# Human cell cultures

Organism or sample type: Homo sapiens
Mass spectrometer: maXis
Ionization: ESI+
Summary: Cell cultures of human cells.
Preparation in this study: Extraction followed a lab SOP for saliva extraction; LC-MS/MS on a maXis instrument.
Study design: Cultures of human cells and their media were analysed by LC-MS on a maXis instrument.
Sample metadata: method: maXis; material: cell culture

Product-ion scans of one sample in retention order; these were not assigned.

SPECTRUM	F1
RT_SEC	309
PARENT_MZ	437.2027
peak	Ion m/z	RA [%]
1	219.040	15
2	220.936	14
3	333.198	11
4	335.137	10
5	337.191	8
6	377.264	8
7	393.045	14
8	403.033	12
9	415.027	10
10	437.197	100

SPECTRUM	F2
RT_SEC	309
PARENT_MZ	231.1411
peak	Ion m/z	RA [%]
1	80.951	100
2	216.016	93

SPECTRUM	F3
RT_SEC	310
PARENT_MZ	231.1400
peak	Ion m/z	RA [%]
1	170.855	100

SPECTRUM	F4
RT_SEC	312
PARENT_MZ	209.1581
peak	Ion m/z	RA [%]
1	116.006	29
2	131.085	26
3	137.096	22
4	155.013	23
5	167.108	16
6	167.993	33
7	209.158	100

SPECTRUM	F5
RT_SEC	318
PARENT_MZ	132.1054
peak	Ion m/z	RA [%]
1	75.029	8
2	86.098	100
3	110.034	7
4	113.963	11
5	132.103	79

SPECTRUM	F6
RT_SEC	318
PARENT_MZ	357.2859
peak	Ion m/z	RA [%]
1	100.081	78
2	124.040	70
3	161.141	71
4	174.994	85
5	175.115	97
6	215.189	75
7	247.169	82
8	293.226	73
9	320.043	91
10	340.278	100

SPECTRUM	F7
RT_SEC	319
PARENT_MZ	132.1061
peak	Ion m/z	RA [%]
1	86.100	77
2	87.180	4
3	90.529	17
4	99.510	21
5	100.519	17
6	132.104	100

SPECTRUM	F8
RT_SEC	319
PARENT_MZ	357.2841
peak	Ion m/z	RA [%]
1	119.084	60
2	133.103	100
3	167.106	62
4	175.068	53
5	175.155	52
6	181.120	99
7	217.198	52
8	223.169	56
9	229.203	70
10	263.205	65

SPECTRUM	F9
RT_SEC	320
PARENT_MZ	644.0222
peak	Ion m/z	RA [%]
1	192.875	57
2	246.021	50
3	295.126	60
4	395.250	82
5	424.011	94
6	435.240	74
7	438.280	29
8	515.023	41
9	577.280	100
10	623.039	67

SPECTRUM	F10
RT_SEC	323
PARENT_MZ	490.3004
peak	Ion m/z	RA [%]
1	229.222	20
2	237.148	34
3	285.243	25
4	297.170	25
5	339.117	41
6	387.194	38
7	431.219	71
8	432.211	28
9	487.387	36
10	490.295	100

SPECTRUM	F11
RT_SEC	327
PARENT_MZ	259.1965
peak	Ion m/z	RA [%]
1	101.059	50
2	121.957	10
3	129.056	100
4	130.063	14
5	137.065	14
6	147.067	30
7	149.076	9
8	167.069	19
9	174.985	12
10	200.919	9

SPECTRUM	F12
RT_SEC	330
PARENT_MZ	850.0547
peak	Ion m/z	RA [%]
1	269.124	13
2	329.182	12
3	489.295	11
4	627.314	12
5	639.963	12
6	694.001	11
7	808.004	100
8	814.375	16
9	848.002	15
10	850.052	26

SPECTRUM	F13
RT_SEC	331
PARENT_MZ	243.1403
peak	Ion m/z	RA [%]
1	157.030	89
2	159.948	83
3	209.143	100
4	218.959	52
5	224.948	26
6	228.947	63

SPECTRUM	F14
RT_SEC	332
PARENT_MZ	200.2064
peak	Ion m/z	RA [%]
1	112.072	73
2	140.073	80
3	155.066	83
4	178.979	100
5	181.159	61

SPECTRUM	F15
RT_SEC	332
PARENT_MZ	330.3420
peak	Ion m/z	RA [%]
1	197.161	55
2	202.971	55
3	215.207	39
4	303.038	12
5	312.322	100

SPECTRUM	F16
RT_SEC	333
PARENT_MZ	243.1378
peak	Ion m/z	RA [%]
1	167.031	100
2	226.165	61
3	228.239	67

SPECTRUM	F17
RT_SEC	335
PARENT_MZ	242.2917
peak	Ion m/z	RA [%]
1	139.124	100
2	167.107	88
3	172.975	80
4	197.129	81
5	206.062	67
6	225.228	81
7	226.174	97
8	227.195	86

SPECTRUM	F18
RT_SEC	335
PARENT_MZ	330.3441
peak	Ion m/z	RA [%]
1	101.059	76
2	177.137	25
3	190.002	55
4	194.987	100
5	227.170	46
6	246.028	41
7	270.087	67
8	311.177	76
9	313.185	85

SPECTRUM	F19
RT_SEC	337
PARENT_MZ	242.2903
peak	Ion m/z	RA [%]
1	80.952	84
2	125.036	94
3	183.097	100
4	188.985	87
5	227.140	96

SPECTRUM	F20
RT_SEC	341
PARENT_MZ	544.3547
peak	Ion m/z	RA [%]
1	184.074	100
2	258.952	17
3	300.069	15
4	333.969	16
5	337.095	18
6	351.159	15
7	357.883	10
8	500.186	20

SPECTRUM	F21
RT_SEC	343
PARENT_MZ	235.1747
peak	Ion m/z	RA [%]
1	125.032	50
2	138.089	73
3	179.108	100
4	194.993	13
5	199.023	52
6	219.129	85

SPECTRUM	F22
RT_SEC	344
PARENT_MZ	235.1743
peak	Ion m/z	RA [%]
1	123.043	66
2	163.083	72
3	167.973	85
4	175.095	100
5	179.110	72
6	194.955	56
7	194.977	52
8	198.967	72

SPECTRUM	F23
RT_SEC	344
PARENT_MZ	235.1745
peak	Ion m/z	RA [%]
1	154.964	77
2	169.989	100
3	179.109	83
4	182.910	59
5	189.911	72
6	213.004	26
7	218.002	60

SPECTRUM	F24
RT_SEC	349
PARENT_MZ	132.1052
peak	Ion m/z	RA [%]
1	86.096	27
2	87.097	11
3	98.986	12
4	101.014	14
5	112.023	3
6	113.964	9
7	115.966	9
8	132.103	100

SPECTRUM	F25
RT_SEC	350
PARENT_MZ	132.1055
peak	Ion m/z	RA [%]
1	86.099	60
2	113.965	54
3	115.968	9
4	132.103	100

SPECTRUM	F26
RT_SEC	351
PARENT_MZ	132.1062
peak	Ion m/z	RA [%]
1	86.098	47
2	111.020	4
3	113.964	8
4	114.097	5
5	114.960	7
6	117.001	6
7	132.103	100

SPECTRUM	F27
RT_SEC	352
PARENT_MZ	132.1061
peak	Ion m/z	RA [%]
1	86.067	7
2	86.098	38
3	87.104	3
4	113.966	6
5	132.103	100

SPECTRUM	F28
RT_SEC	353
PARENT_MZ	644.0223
peak	Ion m/z	RA [%]
1	142.932	11
2	233.021	10
3	236.846	11
4	256.957	8
5	287.170	10
6	291.121	8
7	459.863	8
8	507.110	8
9	609.220	12
10	644.015	100

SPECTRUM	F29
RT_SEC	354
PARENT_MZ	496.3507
peak	Ion m/z	RA [%]
1	184.074	100
2	185.075	8

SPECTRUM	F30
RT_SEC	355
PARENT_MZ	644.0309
peak	Ion m/z	RA [%]
1	284.023	82
2	287.137	70
3	295.155	85
4	339.237	87
5	507.283	95
6	547.242	100
7	578.880	65
8	603.980	63
9	628.183	72
10	640.988	89

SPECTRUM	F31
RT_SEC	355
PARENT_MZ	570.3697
peak	Ion m/z	RA [%]
1	104.106	10
2	184.075	100
3	198.968	11
4	272.136	10
5	313.275	14
6	391.963	9
7	421.158	12
8	440.095	10
9	489.830	9
10	549.999	22

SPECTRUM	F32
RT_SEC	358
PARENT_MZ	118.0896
peak	Ion m/z	RA [%]
1	77.117	3
2	90.532	17
3	105.577	3
4	113.966	12
5	118.090	100

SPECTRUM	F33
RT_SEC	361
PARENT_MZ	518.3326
peak	Ion m/z	RA [%]
1	104.110	100
2	146.986	20
3	152.992	19
4	293.869	18
5	414.251	18
6	459.251	99
7	459.323	16
8	460.254	24
9	471.965	23
10	515.311	16

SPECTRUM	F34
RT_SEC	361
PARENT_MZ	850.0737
peak	Ion m/z	RA [%]
1	168.062	20
2	184.075	26
3	204.101	21
4	275.134	18
5	391.952	20
6	451.974	19
7	518.348	22
8	570.267	18
9	807.996	100
10	809.008	46

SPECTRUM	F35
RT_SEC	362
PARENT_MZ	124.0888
peak	Ion m/z	RA [%]
1	124.033	24
2	124.090	100

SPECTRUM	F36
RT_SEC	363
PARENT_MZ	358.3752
peak	Ion m/z	RA [%]
1	171.010	16
2	183.012	26
3	245.148	17
4	301.142	100
5	301.234	16
6	302.144	21
7	303.156	23
8	316.171	18
9	340.346	23
10	341.285	19

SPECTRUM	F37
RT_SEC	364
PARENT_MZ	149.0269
peak	Ion m/z	RA [%]
1	108.059	57
2	121.029	100

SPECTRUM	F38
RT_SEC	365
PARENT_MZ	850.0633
peak	Ion m/z	RA [%]
1	249.895	22
2	451.945	15
3	497.245	16
4	503.134	23
5	543.955	16
6	563.995	15
7	640.588	20
8	807.999	100
9	808.996	39
10	850.056	54

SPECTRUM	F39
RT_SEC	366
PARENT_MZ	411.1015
peak	Ion m/z	RA [%]
1	153.054	65
2	187.990	81
3	197.125	90
4	215.993	100
5	219.204	61
6	226.057	60
7	286.996	50
8	312.100	77
9	314.106	44
10	340.944	49

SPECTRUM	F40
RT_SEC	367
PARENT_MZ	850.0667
peak	Ion m/z	RA [%]
1	129.107	18
2	231.153	14
3	324.924	15
4	343.232	15
5	543.956	26
6	619.117	24
7	675.979	27
8	807.996	100
9	809.010	29
10	850.062	21

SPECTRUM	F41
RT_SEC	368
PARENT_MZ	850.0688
peak	Ion m/z	RA [%]
1	170.049	12
2	237.944	13
3	357.949	14
4	451.945	12
5	675.992	14
6	718.077	17
7	808.001	100
8	808.999	34
9	847.733	15
10	848.388	14

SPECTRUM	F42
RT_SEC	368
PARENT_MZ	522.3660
peak	Ion m/z	RA [%]
1	86.094	44
2	104.098	38
3	105.112	39
4	143.006	38
5	184.072	100
6	184.086	97
7	185.077	50
8	201.021	47
9	279.082	36
10	507.490	40

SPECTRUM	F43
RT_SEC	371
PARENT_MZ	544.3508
peak	Ion m/z	RA [%]
1	104.106	92
2	306.864	22
3	311.944	29
4	339.290	16
5	404.172	17
6	404.493	16
7	477.164	18
8	485.264	100
9	507.486	25
10	527.419	15

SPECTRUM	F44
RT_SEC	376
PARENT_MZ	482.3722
peak	Ion m/z	RA [%]
1	98.988	30
2	104.108	100
3	135.971	40
4	166.065	35
5	184.075	44
6	204.933	31
7	216.001	41
8	393.233	36
9	415.137	36
10	446.980	44

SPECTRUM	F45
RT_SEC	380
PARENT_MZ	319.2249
peak	Ion m/z	RA [%]
1	123.122	13
2	174.105	13
3	251.925	17
4	258.937	13
5	259.168	13
6	265.840	10
7	283.161	7
8	299.084	13
9	301.234	13
10	319.223	100

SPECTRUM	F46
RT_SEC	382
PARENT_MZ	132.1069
peak	Ion m/z	RA [%]
1	86.099	100
2	90.064	27
3	100.013	24
4	112.016	32
5	113.965	64
6	114.967	23
7	115.965	30

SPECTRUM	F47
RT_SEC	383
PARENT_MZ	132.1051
peak	Ion m/z	RA [%]
1	86.097	31
2	86.897	2
3	98.964	6
4	100.011	7
5	113.965	9
6	118.964	4
7	125.959	4
8	132.103	100

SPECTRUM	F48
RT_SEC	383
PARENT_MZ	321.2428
peak	Ion m/z	RA [%]
1	150.103	22
2	214.127	74
3	261.163	46
4	263.236	100
5	303.918	81

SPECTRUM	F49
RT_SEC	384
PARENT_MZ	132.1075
peak	Ion m/z	RA [%]
1	86.097	77
2	100.013	9
3	111.028	16
4	113.966	6
5	132.104	100

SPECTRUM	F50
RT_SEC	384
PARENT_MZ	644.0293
peak	Ion m/z	RA [%]
1	111.078	71
2	216.984	100
3	334.829	47
4	341.814	45
5	347.160	46
6	348.068	43
7	391.213	67
8	514.828	74
9	550.588	38
10	591.946	39

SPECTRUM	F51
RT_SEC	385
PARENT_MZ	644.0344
peak	Ion m/z	RA [%]
1	293.900	28
2	298.361	15
3	309.221	44
4	372.782	37
5	458.867	59
6	522.552	21
7	579.842	68
8	581.517	76
9	606.866	45
10	620.976	100

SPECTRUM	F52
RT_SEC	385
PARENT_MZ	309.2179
peak	Ion m/z	RA [%]
1	193.123	55
2	212.994	61
3	222.150	37
4	230.867	55
5	259.885	22
6	270.062	52
7	286.059	62
8	288.071	100

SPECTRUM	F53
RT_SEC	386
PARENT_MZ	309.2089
peak	Ion m/z	RA [%]
1	118.101	73
2	162.909	66
3	198.155	75
4	220.875	69
5	229.203	71
6	239.158	100
7	263.029	65
8	272.883	68
9	293.189	64
10	307.212	69

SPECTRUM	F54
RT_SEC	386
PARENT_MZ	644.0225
peak	Ion m/z	RA [%]
1	371.803	66
2	399.204	88
3	443.155	79
4	461.899	91
5	501.201	31
6	552.819	88
7	568.485	100
8	641.332	92
9	641.369	70

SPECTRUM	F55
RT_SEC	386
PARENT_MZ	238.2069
peak	Ion m/z	RA [%]
1	97.998	22
2	115.097	19
3	133.104	21
4	173.962	24
5	196.985	31
6	197.168	19
7	215.187	100
8	216.017	21
9	238.208	43

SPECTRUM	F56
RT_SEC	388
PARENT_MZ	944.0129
peak	Ion m/z	RA [%]
1	176.996	75
2	277.172	57
3	321.222	72
4	333.776	83
5	577.067	76
6	622.021	54
7	703.919	69
8	727.948	100
9	776.805	67
10	867.712	56

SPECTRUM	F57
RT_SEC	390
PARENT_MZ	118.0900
peak	Ion m/z	RA [%]
1	91.058	24
2	118.089	100

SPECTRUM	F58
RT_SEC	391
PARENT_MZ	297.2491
peak	Ion m/z	RA [%]
1	111.120	55
2	117.962	56
3	167.211	99
4	244.877	59
5	257.251	60
6	257.908	61
7	260.066	80
8	281.253	100

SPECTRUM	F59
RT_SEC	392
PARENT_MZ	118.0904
peak	Ion m/z	RA [%]
1	98.017	22
2	118.087	100

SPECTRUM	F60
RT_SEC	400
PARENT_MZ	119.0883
peak	Ion m/z	RA [%]
1	91.055	24
2	119.088	100
